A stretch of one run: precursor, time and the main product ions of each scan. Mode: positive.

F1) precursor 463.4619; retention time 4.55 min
[463.4612, 100]
[428.2508, 53]
[390.3765, 9]
[446.4315, 4]
[248.0606, 3]
[446.2576, 2]
[179.0003, 2]
[123.1163, 2]
[262.0824, 2]
[164.9836, 2]
[179.9997, 1]
[88.1131, 1]
[445.3853, 1]
[307.2981, 1]
[59.0641, 1]
[380.2142, 1]
[165.9816, 1]
[58.0695, 1]
[324.3236, 1]
[403.2468, 1]
[380.1867, 1]
[364.3475, 1]
[330.1412, 1]

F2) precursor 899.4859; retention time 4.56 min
[899.4841, 100]
[695.5046, 85]
[503.1889, 66]
[831.4330, 15]
[831.4029, 10]
[880.5109, 9]
[695.5560, 6]
[696.4973, 4]
[696.5197, 4]
[590.1981, 3]
[882.5432, 2]
[882.5170, 2]
[159.1178, 1]

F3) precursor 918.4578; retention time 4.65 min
[918.4587, 100]
[503.1853, 72]
[831.4250, 28]
[367.1933, 1]
[695.5029, 1]
[590.2266, 1]

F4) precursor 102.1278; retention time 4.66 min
[102.1293, 100]
[60.0478, 59]
[60.0845, 35]
[58.0690, 2]
[57.0725, 1]
[74.0978, 1]
[53.0085, 1]
[74.1064, 1]
[59.9005, 1]

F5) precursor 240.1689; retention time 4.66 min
[127.0863, 100]
[85.0420, 71]
[240.1686, 57]
[223.1223, 24]
[155.1207, 23]
[198.0856, 16]
[84.0841, 15]
[111.0528, 14]
[198.1465, 13]
[180.9769, 11]
[88.1088, 10]
[59.0515, 10]
[149.0271, 9]
[198.1192, 7]
[164.0817, 6]
[157.9744, 6]
[156.0432, 6]
[133.0855, 6]
[153.1153, 5]
[73.0336, 4]
[114.0289, 4]
[181.0980, 3]
[177.0543, 3]
[77.0408, 3]
[105.0333, 3]
[97.0807, 2]
[139.0845, 2]
[78.0494, 2]

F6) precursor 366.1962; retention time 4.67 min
[279.0921, 100]
[88.1142, 43]
[366.1925, 25]
[282.1765, 12]
[314.9219, 8]
[201.0535, 7]
[149.0205, 6]
[283.1824, 6]
[223.1041, 5]
[237.1208, 4]
[223.1283, 4]
[265.1410, 3]
[102.1313, 2]
[201.0388, 2]

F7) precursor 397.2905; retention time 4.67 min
[285.1718, 100]
[173.0414, 88]
[155.0331, 53]
[59.0630, 53]
[88.1138, 35]
[310.1922, 33]
[379.3311, 24]
[276.9480, 21]
[97.0981, 18]
[211.1498, 18]
[173.0535, 12]
[352.3519, 12]
[83.0858, 11]
[212.1138, 9]
[123.1106, 7]

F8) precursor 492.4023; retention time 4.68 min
[102.1288, 100]
[492.3990, 49]
[419.3686, 7]
[475.2934, 6]
[363.1733, 4]
[100.1127, 3]
[60.0819, 2]
[101.1178, 2]
[307.1026, 2]
[251.0480, 1]
[88.1137, 1]
[419.2237, 1]
[391.3748, 1]
[391.2663, 1]
[123.1170, 1]

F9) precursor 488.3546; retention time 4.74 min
[488.3482, 100]
[327.2507, 84]
[471.3284, 37]
[471.3426, 14]
[57.0752, 12]
[359.2000, 7]
[453.3472, 6]
[88.1088, 5]
[359.2192, 4]
[89.0586, 2]
[327.2755, 2]
[233.1920, 2]
[133.0849, 2]
[97.0760, 1]
[88.1168, 1]

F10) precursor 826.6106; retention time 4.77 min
[391.2860, 100]
[419.3150, 67]
[436.3438, 40]
[149.0241, 24]
[279.1621, 11]
[503.4531, 8]
[184.0761, 7]
[275.1576, 6]
[408.3143, 6]
[167.0324, 5]
[549.4788, 5]
[767.4837, 4]
[127.1495, 4]
[261.1494, 3]
[739.4356, 3]
[113.1322, 3]
[275.1707, 3]
[667.5493, 3]
[641.5087, 3]
[517.4753, 3]
[71.0867, 3]
[767.4543, 3]
[697.4867, 2]
[685.4940, 2]
[685.4618, 2]
[167.0488, 2]
[85.1044, 2]
[503.4688, 1]

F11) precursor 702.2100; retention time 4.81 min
[702.2137, 100]
[371.1004, 44]
[355.0718, 40]
[429.0894, 38]
[445.1228, 29]
[341.0188, 22]
[281.0506, 14]
[667.1678, 11]
[267.0009, 10]
[223.0669, 9]
[207.0304, 4]
[297.0891, 3]
[297.0730, 3]
[184.0713, 2]
[223.0559, 2]
[73.0463, 2]
[651.1324, 2]
[185.0723, 2]
[503.4573, 2]
[186.0800, 1]
[685.4717, 1]
[617.4379, 1]
[315.0975, 1]
[503.1115, 1]
[248.9890, 1]
[221.0823, 1]
[326.9713, 1]
[685.5216, 1]

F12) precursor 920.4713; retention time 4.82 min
[920.4732, 100]
[505.2011, 59]
[833.4412, 26]
[503.1876, 4]
[504.1918, 2]
[697.5239, 1]

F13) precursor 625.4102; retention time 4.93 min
[625.4076, 100]
[504.4560, 15]
[105.0700, 12]
[607.3831, 2]
[565.2745, 2]
[505.4624, 2]
[235.1219, 2]
[119.0446, 1]
[503.4441, 1]
[531.4816, 1]
[413.2574, 1]
[567.5184, 1]
[503.4649, 1]
[501.3149, 1]
[431.3685, 1]
[519.3184, 1]
[519.3281, 1]
[487.3554, 1]
[565.3232, 1]
[522.3325, 1]
[505.3443, 1]
[505.5125, 1]
[239.2333, 1]
[215.1023, 1]
[623.4082, 1]

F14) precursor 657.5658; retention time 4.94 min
[657.5646, 100]
[558.4615, 39]
[592.3708, 6]
[558.4950, 5]
[540.4542, 3]
[267.1217, 3]
[100.1124, 3]
[622.4131, 3]
[507.4612, 2]
[503.4637, 2]
[292.1989, 2]
[88.1150, 2]
[640.4062, 2]
[413.2675, 1]
[310.0440, 1]
[267.1408, 1]
[59.0640, 1]
[622.4518, 1]
[519.3722, 1]
[441.2935, 1]
[639.5171, 1]
[281.0107, 1]
[267.0908, 1]
[266.1137, 1]
[597.4410, 1]
[239.0794, 1]
[503.4775, 1]

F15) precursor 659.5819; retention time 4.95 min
[659.5826, 100]
[102.1290, 8]
[559.4894, 2]
[505.4792, 2]
[269.1292, 2]
[367.1914, 1]
[572.4059, 1]
[88.1108, 1]
[413.2460, 1]
[413.2704, 1]

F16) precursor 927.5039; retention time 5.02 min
[927.5063, 100]
[723.5327, 38]
[531.2200, 25]
[650.5189, 19]
[840.4716, 6]
[910.5361, 5]
[649.5042, 4]
[859.4336, 3]
[184.0697, 3]
[724.5178, 2]
[826.5497, 2]
[503.1807, 2]
[908.5450, 2]
[859.4634, 2]
[924.6139, 2]
[840.4298, 2]
[697.5053, 1]
[286.9896, 1]
[623.4895, 1]
[859.4956, 1]
[531.2728, 1]
[910.5773, 1]
[908.5170, 1]
[650.4855, 1]

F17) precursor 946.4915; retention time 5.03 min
[946.4892, 100]
[531.2160, 59]
[859.4548, 22]
[503.1847, 3]
[901.3565, 1]
[723.5252, 1]
[223.9736, 1]

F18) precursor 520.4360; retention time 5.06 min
[520.4371, 100]
[88.1134, 75]
[447.4061, 28]
[102.1290, 13]
[446.3910, 9]
[414.2622, 4]
[355.0696, 4]
[371.1019, 3]
[123.1200, 3]
[100.1111, 3]
[503.4045, 3]
[129.1060, 2]
[130.1565, 2]
[503.3292, 2]
[297.0786, 2]
[281.0489, 2]
[380.3450, 2]
[503.3019, 2]
[124.1186, 2]
[381.3495, 2]
[518.8339, 2]
[125.1275, 1]
[380.3614, 1]

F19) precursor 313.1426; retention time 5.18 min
[149.0241, 100]
[91.0555, 67]
[205.0855, 23]
[296.1966, 8]
[121.0292, 5]
[102.1336, 4]
[65.0391, 4]
[91.0761, 3]
[239.0620, 3]
[59.0626, 3]
[127.0867, 2]
[222.1234, 2]
[140.1169, 2]
[296.2379, 1]

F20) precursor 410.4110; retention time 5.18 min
[393.2917, 100]
[150.0257, 44]
[149.0217, 35]
[88.1137, 26]
[151.0285, 25]
[59.0633, 17]
[280.1672, 13]
[132.1409, 10]
[392.3242, 9]
[223.1448, 7]
[71.0875, 6]
[149.0369, 5]
[393.3246, 4]
[267.1508, 2]
[199.1438, 2]
[168.0398, 1]

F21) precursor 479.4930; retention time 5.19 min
[88.1135, 100]
[479.4934, 46]
[89.1160, 25]
[462.4624, 3]
[84.0825, 1]
[406.4097, 1]
[340.3575, 1]
[477.8749, 1]
[413.2748, 1]
[123.1190, 1]

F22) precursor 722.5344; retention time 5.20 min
[722.5269, 100]
[184.0717, 15]
[517.4725, 11]
[531.4852, 2]
[550.4813, 1]
[581.4329, 1]
[607.5563, 1]

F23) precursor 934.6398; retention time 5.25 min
[876.5523, 100]
[934.6313, 89]
[749.4290, 16]
[749.5461, 10]
[693.3610, 9]
[184.0733, 8]
[731.4147, 8]
[527.2995, 7]
[805.4883, 5]
[637.3001, 4]
[471.2411, 4]
[415.1781, 4]
[581.2404, 4]
[207.9983, 4]
[619.2966, 3]
[675.3554, 3]
[748.5390, 3]
[847.4993, 3]
[639.4217, 2]
[563.2258, 2]
[727.5485, 2]
[787.4746, 2]
[861.5499, 2]
[583.3681, 2]
[843.5336, 1]
[847.5322, 1]
[931.6516, 1]

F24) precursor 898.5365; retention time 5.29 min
[898.5314, 100]
[715.4678, 15]
[839.4604, 13]
[693.4935, 1]
[895.6703, 1]

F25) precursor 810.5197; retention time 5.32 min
[810.5153, 100]
[625.5181, 61]
[669.4866, 60]
[339.2877, 6]
[385.2717, 4]
[695.5056, 2]
[623.5138, 1]
[374.2737, 1]
[807.9179, 1]

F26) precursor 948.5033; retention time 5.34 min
[948.5053, 100]
[533.2327, 69]
[861.4727, 27]
[503.1816, 3]
[532.2283, 1]
[888.4216, 1]
[620.2667, 1]
[904.4434, 1]
[531.2074, 1]

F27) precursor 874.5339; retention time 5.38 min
[874.5303, 100]
[691.4661, 15]
[815.4605, 14]
[614.5222, 2]
[787.4412, 1]
[871.7231, 1]
[689.6391, 1]

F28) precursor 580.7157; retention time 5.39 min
[580.7085, 100]
[88.1139, 38]
[545.5084, 5]
[352.3550, 3]
[337.3376, 3]
[253.2500, 2]
[132.1364, 1]
[428.3683, 1]

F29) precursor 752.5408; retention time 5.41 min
[623.5029, 100]
[752.5350, 89]
[735.4943, 10]
[563.5060, 4]
[313.2737, 4]
[653.4368, 3]
[407.2548, 2]
[311.2355, 2]
[169.0270, 1]
[385.2745, 1]
[293.2325, 1]
[367.2672, 1]
[100.1124, 1]

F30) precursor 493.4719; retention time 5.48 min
[493.4742, 100]
[102.1280, 48]
[103.1327, 15]
[420.3803, 4]
[430.3686, 4]
[491.8848, 2]
[84.0823, 2]
[364.1673, 2]
[448.3440, 2]
[307.1115, 2]
[123.1186, 2]
[60.0836, 2]
[476.2960, 1]
[476.4726, 1]
[476.4901, 1]
[100.1110, 1]
[308.1438, 1]
[420.2428, 1]
[58.0695, 1]
[84.0942, 1]
[81.0699, 1]

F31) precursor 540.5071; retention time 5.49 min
[540.5075, 100]
[59.0651, 16]
[523.4352, 7]
[327.1986, 7]
[367.1947, 6]
[344.9429, 5]
[522.4411, 3]
[59.0767, 3]
[100.1169, 2]
[372.9849, 1]
[88.1131, 1]

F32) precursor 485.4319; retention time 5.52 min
[485.4316, 100]
[59.0639, 35]
[467.3670, 7]
[412.2732, 6]
[397.1962, 6]
[219.0583, 1]

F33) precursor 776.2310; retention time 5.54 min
[776.2271, 100]
[355.0727, 40]
[371.0985, 33]
[717.4393, 21]
[445.1177, 20]
[593.4440, 15]
[429.0839, 13]
[184.0722, 12]
[741.1962, 11]
[341.0237, 10]
[281.0510, 8]
[223.0614, 8]
[635.5003, 8]
[266.9987, 6]
[503.1222, 6]
[591.3662, 6]
[590.5189, 6]
[716.4532, 5]
[281.0426, 5]
[503.0907, 4]
[389.1064, 3]
[773.7615, 3]
[146.9855, 3]
[341.0094, 3]
[297.0814, 3]
[591.3527, 2]
[577.4999, 2]
[533.5048, 2]

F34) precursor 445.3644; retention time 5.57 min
[428.3817, 100]
[185.1175, 71]
[186.1205, 54]
[139.1118, 20]
[316.2566, 12]
[298.2454, 9]
[140.1139, 8]
[97.1037, 8]
[409.3443, 7]
[307.2997, 7]
[165.0908, 7]
[139.0785, 7]
[111.0806, 6]
[315.1765, 6]
[121.1126, 6]
[245.1605, 5]
[193.0844, 5]
[428.3541, 5]
[428.4155, 5]
[417.3603, 5]
[203.1792, 5]
[149.0973, 5]
[121.1000, 5]
[316.1675, 5]
[315.2495, 5]
[297.2481, 5]
[71.0852, 4]
[280.9644, 4]

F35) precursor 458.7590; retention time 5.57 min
[367.1949, 100]
[458.7610, 31]
[259.1043, 2]
[219.0667, 2]
[163.0147, 2]
[86.0975, 2]
[222.0403, 2]
[133.0338, 2]
[125.0005, 1]
[231.0673, 1]
[88.1149, 1]
[174.1576, 1]

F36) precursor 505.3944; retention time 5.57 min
[59.0643, 100]
[432.3815, 55]
[432.4168, 48]
[123.1196, 34]
[505.3877, 34]
[392.2949, 31]
[276.1624, 26]
[432.4013, 16]
[367.1953, 15]
[84.0835, 14]

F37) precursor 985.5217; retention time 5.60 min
[985.5245, 100]
[900.5483, 49]
[717.4868, 15]
[903.5602, 6]
[841.4784, 5]
[841.5076, 5]
[841.4478, 3]
[941.5453, 3]
[901.9245, 2]
[591.3430, 1]

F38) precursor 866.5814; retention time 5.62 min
[695.5049, 100]
[836.5213, 100]
[837.5318, 99]
[696.5052, 81]
[184.0747, 49]
[677.5499, 39]
[697.5049, 34]
[849.5609, 8]
[808.5728, 5]
[779.5641, 5]
[185.0773, 4]
[779.5128, 4]
[385.2663, 3]
[807.5738, 3]
[124.9944, 3]
[170.0592, 3]
[849.5127, 2]
[696.4542, 2]
[651.5502, 2]
[833.8959, 1]
[836.5721, 1]
[185.1367, 1]

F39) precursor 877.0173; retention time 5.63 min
[877.0231, 100]
[503.1833, 20]
[184.0725, 9]
[550.3244, 7]
[695.5115, 6]
[875.4698, 4]
[696.5107, 4]
[874.4865, 4]
[504.1877, 4]
[787.4615, 3]
[874.4299, 2]
[695.4765, 2]
[729.3031, 2]
[874.1789, 2]
[551.3423, 2]
[855.4846, 2]
[551.3170, 1]
[546.2220, 1]
[854.9934, 1]
[368.1975, 1]
[787.4893, 1]
[546.2004, 1]
[712.9011, 1]
[367.2056, 1]

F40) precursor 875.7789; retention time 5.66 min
[788.4588, 100]
[504.1875, 62]
[503.1844, 57]
[855.5620, 45]
[832.4362, 26]
[854.5623, 26]
[367.1972, 21]
[184.0724, 20]
[368.1946, 20]
[690.6376, 14]
[547.2336, 13]
[546.2321, 11]
[856.5721, 9]
[788.6119, 8]
[460.2215, 6]
[787.4435, 6]
[872.6730, 6]
[854.5949, 6]
[854.5284, 6]
[734.4609, 6]
[690.5599, 5]
[519.4961, 4]
[871.7001, 4]
[787.4772, 4]
[179.9837, 3]

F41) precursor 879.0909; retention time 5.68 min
[184.0732, 100]
[125.0001, 5]
[875.7579, 4]
[185.0757, 3]
[86.0980, 2]
[568.3376, 2]
[550.3273, 1]
[876.7599, 1]

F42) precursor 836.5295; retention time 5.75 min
[651.5322, 100]
[695.5002, 74]
[836.5307, 46]
[385.2745, 5]
[341.3055, 5]
[398.2692, 3]
[833.8600, 3]
[354.2890, 3]
[649.4576, 2]
[508.2974, 2]
[526.3062, 2]
[653.2082, 2]
[421.2716, 1]
[131.0863, 1]
[693.2845, 1]

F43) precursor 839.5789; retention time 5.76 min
[698.5154, 100]
[654.5428, 99]
[652.5359, 30]
[653.5388, 27]
[697.5104, 14]
[696.5050, 10]
[781.5534, 5]
[651.5317, 3]
[836.8611, 1]
[386.2759, 1]

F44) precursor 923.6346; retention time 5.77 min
[836.5267, 100]
[923.6387, 86]
[533.5018, 71]
[695.5018, 56]
[651.5311, 31]
[532.4941, 9]
[531.4841, 3]
[696.4954, 2]
[88.1138, 2]
[865.5440, 2]
[696.5196, 2]
[906.5966, 1]
[652.5284, 1]
[878.5736, 1]
[865.5841, 1]

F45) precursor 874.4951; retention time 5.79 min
[874.4879, 100]
[787.4565, 69]
[367.1953, 18]
[184.0733, 7]
[503.1837, 4]
[689.6540, 4]
[185.0762, 2]
[651.5477, 2]
[223.9703, 2]
[854.5847, 1]
[651.5220, 1]
[689.4717, 1]
[814.5283, 1]
[459.2126, 1]
[733.4149, 1]

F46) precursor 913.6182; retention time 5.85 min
[728.5625, 100]
[855.5733, 56]
[812.5362, 9]
[727.5559, 9]
[830.5627, 5]
[184.0743, 5]
[880.5894, 5]
[869.3810, 5]
[627.5452, 4]
[726.5387, 3]
[726.5743, 2]
[671.5074, 2]
[725.5434, 2]
[812.5686, 2]
[627.5132, 2]
[830.6046, 2]
[854.5457, 2]
[628.5441, 1]
[871.3993, 1]
[853.4972, 1]

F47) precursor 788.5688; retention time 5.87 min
[647.4997, 100]
[603.5332, 16]
[337.2741, 2]
[354.2786, 2]
[645.4257, 2]
[385.2730, 1]
[786.0063, 1]

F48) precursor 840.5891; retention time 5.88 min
[699.5223, 100]
[655.5541, 19]
[698.5179, 17]
[697.5151, 8]
[654.5485, 4]
[653.5419, 3]

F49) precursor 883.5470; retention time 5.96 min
[698.5218, 100]
[184.0734, 90]
[185.0774, 24]
[823.5214, 22]
[740.5131, 17]
[780.5475, 16]
[697.5073, 10]
[700.4954, 10]
[186.0765, 8]
[696.4969, 7]
[782.5414, 6]
[880.7836, 6]
[837.5788, 6]
[875.5137, 6]
[699.4688, 5]
[880.8444, 5]

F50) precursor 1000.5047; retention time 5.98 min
[1000.4996, 100]
[132.1386, 22]
[651.5294, 7]
[982.7220, 5]
[184.0740, 5]
[807.5048, 4]
[805.4547, 3]
[725.5609, 2]
[983.4390, 2]
[940.4329, 2]
[861.5502, 2]
[728.5568, 2]
[675.5092, 2]
[531.4766, 1]
[940.5086, 1]
[938.4148, 1]
[916.5365, 1]
[807.0655, 1]
[793.4584, 1]
[726.5382, 1]
[706.5536, 1]
[350.1551, 1]
[982.6557, 1]
[723.0367, 1]
[704.5524, 1]
[132.0708, 1]
[131.1591, 1]

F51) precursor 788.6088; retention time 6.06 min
[647.5007, 100]
[788.6040, 76]
[603.5313, 54]
[184.0738, 17]
[730.5885, 13]
[728.5135, 5]
[730.5189, 3]
[745.4618, 2]
[354.2737, 1]
[728.5402, 1]
[645.4094, 1]
[729.5955, 1]
[341.3048, 1]
[669.4404, 1]
[646.4853, 1]
[745.4276, 1]
[385.2802, 1]
[545.4625, 1]

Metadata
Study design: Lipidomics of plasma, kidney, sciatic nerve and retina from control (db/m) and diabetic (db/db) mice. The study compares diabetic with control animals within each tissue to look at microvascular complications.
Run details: run type: pooled QC
Study: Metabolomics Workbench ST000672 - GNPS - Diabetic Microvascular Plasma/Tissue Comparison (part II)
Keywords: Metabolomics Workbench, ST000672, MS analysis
